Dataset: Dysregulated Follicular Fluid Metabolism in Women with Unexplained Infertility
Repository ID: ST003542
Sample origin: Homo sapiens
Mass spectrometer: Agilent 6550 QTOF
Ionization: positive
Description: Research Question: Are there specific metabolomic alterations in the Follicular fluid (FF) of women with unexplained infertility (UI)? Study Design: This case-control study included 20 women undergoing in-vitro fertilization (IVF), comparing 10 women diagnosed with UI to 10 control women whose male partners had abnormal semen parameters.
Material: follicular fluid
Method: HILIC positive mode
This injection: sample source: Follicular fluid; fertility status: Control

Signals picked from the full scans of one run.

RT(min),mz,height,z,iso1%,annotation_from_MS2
1.07,238.097,1.5e5,-,-,
1.07,376.315,9.2e4,1,24,
1.07,286.141,8.6e4,-,-,
1.07,315.229,8.1e4,-,-,
1.07,240.094,4.4e4,-,-,
1.07,354.332,3.4e4,-,-,
1.07,335.291,2.9e4,-,-,
1.07,125.014,2.8e4,-,-,
1.07,634.446,2.6e4,-,-,
1.07,722.500,2.5e4,1,38,
1.07,678.472,2.5e4,-,-,
1.07,590.420,2.4e4,-,-,
1.07,546.394,2.0e4,-,-,
1.07,526.426,1.7e4,1,28,
1.07,482.400,1.6e4,-,-,
1.07,512.411,1.5e4,-,-,
1.07,502.368,1.5e4,-,-,
1.07,282.276,1.5e4,-,-,
1.07,570.451,1.5e4,1,33,
1.07,468.385,1.4e4,-,-,
1.07,556.436,1.3e4,-,-,
1.07,443.334,1.3e4,-,-,
1.07,600.462,1.3e4,-,-,
1.07,614.477,1.3e4,-,-,
1.07,607.259,1.1e4,-,-,
1.07,310.307,1.1e4,-,-,
1.07,658.503,1.0e4,-,-,
1.07,540.442,9.7e3,-,-,
1.11,316.210,5.3e5,1,17,
1.11,130.157,2.3e5,1,7,
1.11,288.287,8.2e4,1,19,
1.11,336.323,8.0e4,1,24,
1.11,389.248,8.0e4,-,-,
1.11,150.126,6.1e4,-,-,
1.11,555.359,6.0e4,-,-,
1.11,228.230,5.9e4,-,-,
1.11,367.265,4.9e4,-,-,
1.11,384.292,4.4e4,-,-,
1.11,392.309,4.4e4,1,27,
1.11,273.166,3.7e4,-,-,
1.11,272.255,3.6e4,-,-,
1.11,384.769,3.4e4,-,-,
1.11,309.224,3.2e4,-,-,
1.11,254.245,2.9e4,-,-,
1.11,768.531,2.8e4,-,-,
1.11,139.122,2.7e4,-,-,
1.11,360.234,2.6e4,-,-,
1.11,319.298,2.1e4,-,-,
1.11,158.116,1.9e4,-,-,
1.11,350.302,1.4e4,-,-,
1.11,256.261,1.2e4,-,-,
1.11,320.252,1.2e4,-,-,
1.11,280.260,1.1e4,-,-,
1.11,123.080,9.4e3,-,-,
1.15,415.209,3.9e6,1,23,
1.15,274.272,1.7e6,1,15,
1.15,437.190,1.5e6,1,24,
1.15,119.084,8.0e5,-,-,
1.15,453.164,6.3e5,-,-,
1.15,432.235,4.9e5,-,-,
1.15,302.303,4.3e5,-,-,
1.15,516.292,4.2e5,1,28,
1.15,530.307,3.0e5,1,31,
1.15,459.245,2.8e5,-,-,
1.15,246.240,2.1e5,1,16,
1.15,460.259,1.2e5,1,23,
1.15,488.296,1.1e5,1,27,
1.15,387.178,9.5e4,1,21,
1.15,230.246,8.8e4,1,16,
1.15,473.262,8.1e4,-,-,
1.15,217.168,8.1e4,1,17,
1.15,116.106,7.1e4,-,-,
1.15,474.279,7.0e4,1,29,
1.15,446.249,6.4e4,1,26,
1.15,135.079,6.3e4,-,-,
1.15,243.181,6.0e4,2,26,
1.15,272.183,5.3e4,-,-,
1.15,356.349,4.8e4,-,-,
1.15,105.069,4.7e4,-,-,
1.15,258.277,4.4e4,1,19,
1.15,409.160,4.0e4,1,23,
1.15,397.199,3.2e4,-,-,
1.15,115.053,2.8e4,-,-,
1.15,223.152,2.3e4,-,-,
1.15,529.379,2.1e4,-,-,
1.15,476.301,2.1e4,-,-,
1.15,511.313,1.9e4,-,-,
1.15,294.157,1.8e4,-,-,
1.15,148.110,1.7e4,-,-,
1.15,267.177,1.7e4,-,-,
1.15,286.307,1.7e4,-,-,
1.15,502.276,1.7e4,-,-,
1.15,520.328,1.6e4,-,-,
1.15,404.203,1.6e4,-,-,
1.15,557.355,1.4e4,-,-,
1.15,338.148,1.3e4,-,-,
1.15,564.353,1.2e4,-,-,
1.15,515.306,1.2e4,-,-,
1.15,408.300,1.2e4,-,-,
1.15,487.358,1.1e4,-,-,
1.15,362.755,1.1e4,-,-,
1.15,589.288,9.9e3,-,-,
1.15,359.268,9.9e3,-,-,
1.15,608.383,9.8e3,-,-,
1.15,103.074,9.4e3,-,-,
1.20,758.565,3.9e5,1,42,PC 34:2; C42H80NO8P [M+H]+
1.20,782.564,2.7e5,1,43,
1.20,810.594,1.7e5,1,44,PC 38:4; C46H84NO8P [M+H]+
1.20,245.134,1.5e5,1,11,
1.20,784.578,1.5e5,1,37,
1.20,806.563,1.3e5,1,47,
1.20,114.090,7.4e4,-,-,
1.20,808.576,6.9e4,-,-,
1.20,382.412,4.7e4,1,29,
1.20,834.593,4.2e4,-,-,
1.20,289.159,3.7e4,1,14,
1.20,143.152,3.6e4,-,-,
1.20,346.219,3.4e4,1,22,
1.20,780.545,3.4e4,-,-,
1.20,218.209,3.4e4,1,14,
1.20,248.219,2.7e4,1,14,
1.20,388.251,2.4e4,-,-,
1.20,275.144,2.4e4,-,-,
1.20,170.124,2.3e4,2,30,
1.20,804.543,2.0e4,-,-,
1.20,344.224,1.9e4,-,-,
1.20,241.146,1.6e4,-,-,
1.20,441.327,1.3e4,-,-,
1.20,253.162,1.1e4,-,-,
1.20,184.121,1.1e4,-,-,
1.20,327.198,1.0e4,-,-,
1.20,300.198,9.8e3,-,-,
1.24,786.595,2.1e5,1,41,PC 36:2; C44H84NO8P [M+H]+
1.24,231.118,2.1e5,1,9,
1.24,126.091,3.0e4,-,-,
1.24,814.623,2.8e4,-,-,
1.24,261.128,2.4e4,-,-,
1.24,209.136,2.4e4,-,-,
1.24,290.266,2.0e4,-,-,
1.24,181.024,1.8e4,-,-,
1.24,283.173,1.4e4,-,-,
1.24,305.154,1.3e4,-,-,
1.24,201.106,1.3e4,-,-,
1.24,876.790,1.0e4,1,47,
1.24,247.092,9.6e3,-,-,
1.29,185.127,4.8e4,1,12,
1.29,100.075,4.3e4,-,-,
1.29,187.092,4.0e4,1,11,
1.29,195.121,3.5e4,-,-,
1.29,227.173,2.2e4,-,-,
1.29,239.146,1.9e4,-,-,
1.29,125.105,9.3e3,-,-,
1.35,217.103,1.2e5,1,8,
1.35,173.077,5.4e4,1,7,
1.35,207.108,2.1e4,-,-,
1.40,123.054,3.1e4,-,-,
1.47,246.204,1.5e5,1,12,
1.47,249.074,4.3e4,1,13,
1.47,159.111,3.3e4,-,-,
1.47,293.240,2.2e4,-,-,
1.47,131.116,2.0e4,-,-,
1.47,275.101,9.4e3,-,-,
1.47,201.100,9.2e3,-,-,
1.53,340.256,2.8e4,1,24,
1.53,153.064,2.4e4,-,-,
1.53,362.237,9.2e3,1,26,
1.60,208.152,1.1e5,1,10,
1.60,172.038,1.2e4,-,-,
1.68,202.179,4.5e6,1,11,
1.68,102.090,9.3e4,1,6,
1.68,251.032,1.1e4,-,-,
1.73,262.069,1.1e4,1,15,
1.81,171.147,6.1e4,1,9,
1.81,118.086,2.5e4,-,-,
1.81,146.079,2.0e4,-,-,
1.81,114.126,1.7e4,-,-,
1.81,453.339,1.1e4,1,30,
1.81,201.157,9.2e3,-,-,
1.87,158.061,5.3e4,1,10,
1.87,175.088,4.1e4,1,8,
1.87,166.120,1.3e4,1,13,
2.04,118.121,1.0e4,-,-,
2.33,104.106,6.5e6,1,5,
2.34,158.152,1.1e5,1,10,
2.64,782.562,4.1e4,1,47,
2.64,222.082,2.5e4,1,10,
2.64,810.593,2.3e4,1,46,
2.64,806.561,1.8e4,1,51,PC 38:6; C46H80NO8P [M+H]+
2.64,183.074,1.7e4,-,-,
2.64,808.575,1.1e4,1,39,
2.73,786.593,3.4e4,1,42,
2.73,784.576,2.4e4,1,42,
2.73,812.606,9.1e3,1,37,
2.79,758.563,6.8e4,1,41,PC 34:2; C42H80NO8P [M+H]+
2.79,150.111,3.7e4,1,8,
2.79,760.575,2.4e4,1,36,PC 34:1; C42H82NO8P [M+H]+
2.79,780.544,9.3e3,1,47,
2.87,151.059,1.7e4,-,-,
2.87,453.273,1.1e4,-,-,
2.94,776.505,1.4e4,1,51,
2.94,650.588,1.1e4,1,43,
2.94,162.074,1.0e4,-,-,
2.94,678.619,1.0e4,1,43,
3.03,528.265,9.4e3,1,42,
3.18,136.047,1.6e5,1,4,
3.18,249.104,4.6e4,1,11,
3.18,152.020,1.8e4,-,-,
3.18,348.116,1.5e4,1,19,
3.24,114.065,5.6e6,1,4,
3.24,227.123,1.4e5,1,9,C8H15N6O2+
3.44,416.223,2.5e4,1,20,
3.44,226.178,2.2e4,-,-,
3.44,120.100,1.2e4,-,-,
3.44,173.127,8.8e3,-,-,
3.53,208.131,9.7e4,1,14,
3.89,138.053,3.6e4,1,9,
3.97,128.069,2.3e4,1,8,
3.97,137.069,2.2e4,-,-,
3.97,186.111,1.9e4,1,12,
3.97,559.511,8.7e3,1,37,
4.02,424.339,9.5e3,1,32,
4.13,137.044,2.1e5,-,-,
4.13,159.025,1.4e4,-,-,
4.18,370.291,3.1e4,1,25,
4.18,112.049,2.5e4,-,-,
4.18,155.052,2.2e4,-,-,
4.18,250.985,1.5e4,-,-,
4.26,368.276,3.0e4,1,22,
4.26,585.369,2.9e4,1,34,
4.26,112.075,8.8e3,-,-,
4.31,342.261,4.2e4,1,22,
4.31,344.276,2.7e4,1,19,
4.39,126.101,1.7e4,-,-,
4.39,297.145,1.3e4,1,21,
4.39,156.136,1.2e4,-,-,
4.39,275.100,1.1e4,-,-,
4.47,316.245,2.5e5,1,16,
4.47,166.070,7.1e4,1,8,
4.47,249.074,3.7e4,1,13,
4.47,118.086,3.7e4,-,-,
4.47,134.070,2.2e4,1,13,
4.47,263.103,1.3e4,1,17,
4.47,144.100,9.6e3,-,-,
4.51,314.230,3.5e5,1,15,
4.51,609.275,6.9e4,1,33,C33H41N2O9+
4.51,143.152,2.0e4,1,9,
4.51,814.625,1.9e4,1,53,
4.51,112.111,1.9e4,-,-,
4.51,158.061,1.8e4,-,-,
4.51,786.593,1.8e4,1,47,
4.51,175.088,1.4e4,-,-,
4.51,300.214,1.3e4,-,-,
4.51,130.095,1.0e4,-,-,
4.51,774.593,1.0e4,1,45,
4.59,288.214,3.1e5,1,13,
4.59,423.166,6.9e4,-,-,
4.59,286.198,4.7e4,1,19,
4.59,310.198,3.4e4,-,-,
4.59,518.317,3.4e4,1,31,
4.59,312.213,2.2e4,-,-,
4.59,175.142,1.8e4,-,-,
4.59,758.562,1.8e4,1,48,PC 34:2; C42H80NO8P [M+H]+
4.59,281.103,1.3e4,-,-,
4.59,252.160,1.1e4,1,26,
4.59,251.032,1.1e4,-,-,
4.66,811.661,2.3e4,1,54,SM 42:3;O2; C47H91N2O6P [M+H]+
4.66,382.412,2.1e4,1,26,
4.66,785.645,1.5e4,1,50,
4.66,320.160,1.4e4,-,-,
4.66,230.184,1.2e4,-,-,
4.66,241.146,1.0e4,-,-,
4.66,391.196,9.7e3,-,-,
4.73,703.569,5.7e4,1,38,
4.73,813.676,3.3e4,1,49,SM 42:2;O2; C47H93N2O6P [M+H]+
4.73,269.123,2.5e4,-,-,
4.73,157.142,1.9e4,-,-,
4.73,575.487,1.6e4,1,39,
4.73,426.271,1.6e4,-,-,
4.73,787.660,1.2e4,1,43,
4.73,701.552,1.2e4,1,46,
4.73,603.517,1.1e4,1,39,
4.73,228.179,9.9e3,-,-,
4.73,448.252,9.7e3,-,-,
4.73,112.894,9.2e3,-,-,
4.73,453.163,9.2e3,-,-,
4.78,121.038,3.0e4,-,-,
4.78,741.523,1.8e4,1,39,
4.78,480.340,1.5e4,-,-,
4.78,851.631,9.0e3,1,51,
4.85,285.098,8.7e5,1,15,
4.85,188.069,3.8e5,1,10,
4.85,247.142,3.3e5,1,13,C14H19N2O2+
4.85,544.334,6.8e4,1,28,
4.85,118.063,6.7e4,1,10,
4.85,226.024,5.8e4,1,11,
4.85,144.079,5.2e4,1,11,
4.85,582.290,4.4e4,1,31,
4.85,146.058,4.2e4,1,12,
4.85,568.336,2.1e4,1,38,
4.85,546.348,2.1e4,1,40,
4.85,170.058,1.8e4,-,-,
4.85,606.294,1.7e4,1,32,
4.85,117.056,1.2e4,-,-,
4.85,143.072,1.1e4,-,-,
4.85,115.053,9.6e3,-,-,
4.92,520.335,2.1e5,1,24,LPC 18:2; C26H50NO7P [M+H]+
4.92,524.366,1.9e5,1,26,LPC 18:0; C26H54NO7P [M+H]+
4.92,562.322,1.8e5,1,25,
4.92,522.350,1.2e5,1,25,LPC 18:1; C26H52NO7P [M+H]+
4.92,560.306,1.1e5,1,27,
4.92,260.183,4.9e4,1,17,
4.92,584.304,1.4e4,-,-,
4.97,534.292,1.2e6,1,25,
4.97,496.336,1.1e6,1,25,LPC 16:0; C24H50NO7P [M+H]+
4.97,558.291,1.9e5,1,25,
4.97,618.251,2.8e4,1,25,
4.97,265.021,2.1e4,-,-,
4.97,494.319,2.0e4,1,36,
4.97,532.275,1.9e4,1,36,
4.97,475.217,1.2e4,-,-,
5.05,206.980,2.5e5,1,6,
5.05,506.261,2.2e4,1,36,
5.05,468.304,1.9e4,-,-,LPC 14:0; C22H46NO7P [M+H]+
5.05,374.901,1.8e4,-,-,
5.13,290.844,1.9e4,-,-,
5.13,122.923,1.2e4,-,-,
5.13,206.884,9.5e3,-,-,
5.21,450.210,4.5e4,1,23,
5.21,196.071,3.0e4,-,-,
5.21,246.167,2.8e4,1,17,
5.21,521.247,2.1e4,1,28,
5.21,564.290,1.8e4,1,32,
5.21,464.227,1.0e4,1,33,
5.21,327.188,1.0e4,-,-,
5.21,635.328,1.0e4,1,35,
5.21,578.306,9.2e3,-,-,
5.29,158.116,6.2e4,1,9,
5.29,379.174,4.6e4,1,20,
5.29,192.964,4.0e4,-,-,
5.29,493.253,1.8e4,1,29,
5.29,408.260,1.4e4,1,30,
5.29,382.245,1.3e4,1,27,
5.29,536.312,1.3e4,-,-,
5.29,479.296,1.3e4,1,35,
5.29,255.226,1.1e4,-,-,
5.29,256.151,9.5e3,-,-,
5.29,678.369,8.8e3,1,31,
5.36,465.281,2.2e4,1,29,
5.36,508.322,1.0e4,-,-,
5.36,522.338,9.7e3,1,41,
5.36,370.231,9.5e3,-,-,
5.36,607.338,9.3e3,1,36,
5.43,394.244,3.1e4,1,25,
5.43,548.314,1.2e4,1,32,
5.43,160.179,8.9e3,-,-,
5.51,232.152,1.8e5,1,12,
5.51,434.237,3.3e4,1,26,
5.51,477.279,1.9e4,1,29,
5.51,349.080,9.1e3,-,-,
5.51,441.272,8.7e3,1,28,
5.57,182.056,3.2e5,1,7,
5.57,363.200,6.3e4,-,-,
5.57,412.255,2.8e4,-,-,
5.57,455.296,2.3e4,1,32,
5.57,200.185,1.9e4,-,-,
5.57,406.242,1.7e4,1,25,
5.57,271.221,1.5e4,1,18,
5.57,526.334,1.3e4,1,36,
5.57,384.260,1.3e4,1,33,
5.57,483.293,1.2e4,-,-,
5.57,605.374,1.1e4,-,-,
5.57,307.041,9.9e3,-,-,
5.57,413.267,9.2e3,-,-,
5.57,212.841,8.8e3,-,-,
5.65,144.100,1.8e6,1,6,C7H14NO2+
5.65,341.219,6.5e4,1,20,
5.65,166.082,3.7e4,1,8,
5.65,113.106,1.2e4,-,-,
5.65,147.159,1.2e4,-,-,
5.65,583.390,1.2e4,1,41,
5.65,207.183,1.1e4,-,-,
5.65,563.362,9.6e3,-,-,
5.65,132.100,9.3e3,-,-,
5.65,640.412,8.9e3,1,47,
5.65,385.299,8.8e3,-,-,
5.70,302.194,2.2e5,1,16,
5.70,569.374,1.7e4,1,33,
5.70,111.052,1.6e4,-,-,
5.70,364.197,1.5e4,-,-,
5.70,512.352,1.3e4,1,35,
5.70,261.237,1.2e4,-,-,
5.70,282.117,1.1e4,-,-,
5.70,328.279,1.1e4,-,-,
5.70,332.273,1.0e4,-,-,
5.80,118.085,5.5e6,1,5,
5.80,156.040,4.8e5,1,5,
5.80,229.153,1.7e5,-,-,
5.80,279.134,4.6e4,1,15,
5.80,350.171,2.8e4,1,22,
5.80,427.301,2.0e4,1,27,
